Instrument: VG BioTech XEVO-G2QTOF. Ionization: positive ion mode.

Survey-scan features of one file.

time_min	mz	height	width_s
10.86	223.990	5.7e2	1
10.86	550.428	3.6e2	2
10.86	174.129	3.4e2	2
10.87	391.281	2.8e2	1
10.88	284.911	3.8e2	2
10.89	223.989	5.4e2	3
10.89	144.979	3.1e2	1
10.89	546.403	2.9e2	2
10.89	622.477	3.3e2	0
10.89	112.518	4.1e2	1
10.90	131.532	2.7e2	1
10.90	182.962	4.9e2	2
10.90	139.987	3.5e2	2
10.90	571.604	3.1e2	1
10.90	361.217	2.7e2	1
10.90	289.241	2.6e2	1
10.90	228.229	2.9e2	1
10.91	570.462	5.0e2	1
10.91	273.099	2.8e2	1
10.91	664.526	2.8e2	1
10.91	526.421	2.6e2	1
10.91	441.184	2.6e2	2
10.91	502.375	3.1e2	1
10.91	441.316	2.6e2	1
10.92	179.058	2.6e2	1
10.92	196.062	6.1e2	1
10.92	354.283	4.2e2	1
10.92	438.378	3.3e2	2
10.92	354.289	4.9e2	3
10.92	526.435	4.7e2	1
10.92	236.171	3.1e2	1
10.92	228.236	2.7e2	1
10.92	214.089	2.7e2	2
10.93	391.283	6.3e2	2
10.93	219.174	4.5e2	2
10.93	438.369	2.6e2	1
10.93	606.240	3.6e2	2
10.93	249.203	3.7e2	1
10.94	570.460	4.9e2	1
10.94	199.179	4.1e2	2
10.94	223.168	2.9e2	1
10.94	271.184	3.2e2	2
10.94	279.159	6.0e2	6
10.94	606.248	4.2e2	1
10.94	279.164	3.5e2	1
10.94	223.987	2.8e2	1
10.95	482.400	5.5e2	2
10.95	146.982	4.9e2	1
10.95	438.373	3.5e2	1
10.95	251.186	3.3e2	1
10.95	336.325	5.2e2	3
10.95	333.297	3.6e2	2
10.95	182.191	3.4e2	3
10.95	546.397	3.4e2	3
10.96	227.203	4.0e2	0
10.96	746.566	5.6e2	1
10.96	199.185	2.7e2	1
10.96	438.380	4.8e2	2
10.96	235.165	3.6e2	1
10.96	615.488	3.2e2	1
10.96	179.068	3.1e2	1
10.97	655.277	4.6e2	1
10.97	421.352	3.3e2	2
10.97	251.182	2.6e2	1
10.97	199.181	5.1e2	1
10.97	238.197	3.2e2	2
10.97	249.207	5.5e2	1
10.97	428.336	2.8e2	1
10.97	205.086	3.8e2	1
10.97	236.165	3.2e2	2
10.97	615.496	2.8e2	1
10.97	271.188	3.7e2	1
10.98	212.161	3.0e2	1
10.98	502.374	3.0e2	1
10.98	421.358	3.0e2	1
10.98	392.289	3.0e2	1
10.98	650.377	4.8e2	1
10.98	606.345	3.9e2	1
10.98	228.194	3.0e2	0
10.98	600.467	5.4e2	1
10.98	109.101	3.1e2	2
10.98	172.134	3.3e2	1
10.99	207.158	5.1e2	2
10.99	198.186	4.7e2	2
10.99	483.408	3.5e2	0
10.99	155.105	2.9e2	1
10.99	103.955	2.8e2	1
10.99	136.021	4.1e2	7
10.99	251.185	4.5e2	1
10.99	282.283	3.8e2	1
10.99	271.189	2.8e2	1
10.99	195.138	6.1e2	1
10.99	184.170	3.7e2	2
10.99	102.091	3.7e2	1
10.99	639.290	2.9e2	2
10.99	114.091	3.2e2	2
10.99	251.190	2.9e2	1
11.00	333.299	5.4e2	2
11.00	398.315	2.7e2	3
11.00	181.122	3.8e2	1
11.00	571.477	3.7e2	1
11.00	655.270	3.3e2	3
11.00	562.324	3.7e2	2
11.00	429.313	2.6e2	1
11.00	228.229	3.5e2	1
11.00	188.956	3.5e2	1
11.00	273.166	3.0e2	1
11.00	451.361	2.7e2	1
11.00	469.389	3.4e2	1
11.01	355.285	3.7e2	1
11.01	509.401	3.2e2	1
11.01	422.353	3.0e2	3
11.01	394.342	2.8e2	1
11.01	429.318	3.7e2	1
11.01	496.415	2.7e2	1
11.01	251.048	4.5e2	1
11.01	380.331	4.5e2	2
11.01	275.258	4.0e2	1
11.01	142.100	3.9e2	1
11.01	190.958	3.0e2	1
11.01	352.324	2.9e2	1
11.01	513.410	2.9e2	1
11.02	199.179	3.8e2	2
11.02	112.020	3.4e2	2
11.02	591.386	3.3e2	1
11.02	228.233	3.3e2	1
11.02	103.074	2.8e2	2
11.02	723.464	3.4e2	3
11.02	364.306	2.9e2	1
11.02	271.188	2.8e2	2
11.02	380.341	3.4e2	2
11.02	408.367	2.8e2	2
11.02	443.329	2.7e2	2
11.03	249.206	6.3e2	4
11.03	747.565	4.9e2	2
11.03	790.586	4.8e2	3
11.03	151.097	3.7e2	4
11.03	251.184	3.5e2	2
11.03	336.316	3.0e2	1
11.03	452.394	2.9e2	2
11.03	133.081	3.3e2	2
11.03	195.124	3.1e2	1
11.03	205.084	3.0e2	1
11.03	149.931	2.7e2	2
11.03	468.395	6.0e2	1
11.03	747.557	3.9e2	0
11.03	465.386	3.7e2	1
11.04	338.342	6.1e2	4
11.04	199.179	3.8e2	1
11.04	398.232	2.8e2	1
11.04	704.537	2.6e2	3
11.04	142.098	3.6e2	2
11.04	452.375	3.5e2	2
11.04	655.279	3.4e2	1
11.04	181.121	2.9e2	1
11.04	679.440	4.2e2	3
11.05	599.402	3.1e2	1
11.05	407.339	2.6e2	1
11.05	615.403	3.8e2	2
11.05	199.183	2.8e2	1
11.05	422.376	2.8e2	2
11.05	591.405	2.7e2	2
11.05	531.391	3.4e2	2
11.05	353.326	4.0e2	1
11.05	182.189	3.8e2	6
11.05	502.372	2.7e2	1
11.05	102.091	3.2e2	2
11.05	599.407	2.8e2	1
11.06	181.125	2.7e2	1
11.06	439.379	5.0e2	1
11.06	487.355	4.9e2	2
11.06	615.412	3.8e2	1
11.06	207.160	3.7e2	5
11.06	747.565	3.2e2	2
11.06	251.184	3.1e2	0
11.06	512.406	2.9e2	1
11.06	459.302	2.9e2	1
11.06	422.385	2.8e2	1
11.06	653.266	3.5e2	1
11.06	415.283	3.4e2	1
11.07	439.384	6.3e2	1
11.07	509.406	5.4e2	1
11.07	616.485	3.0e2	2
11.07	378.326	5.0e2	4
11.07	279.160	3.9e2	1
11.07	236.169	3.5e2	2
11.07	575.403	2.7e2	1
11.07	452.393	3.9e2	1
11.07	592.385	3.2e2	1
11.07	655.294	3.3e2	1
11.07	249.213	2.8e2	1
11.07	616.491	2.7e2	1
11.08	655.275	6.4e2	2
11.08	466.411	4.4e2	0
11.08	639.272	2.9e2	1
11.08	196.061	2.6e2	2
11.08	415.278	4.3e2	2
11.08	452.385	3.5e2	1
11.08	592.396	2.9e2	1
11.08	464.396	2.8e2	1
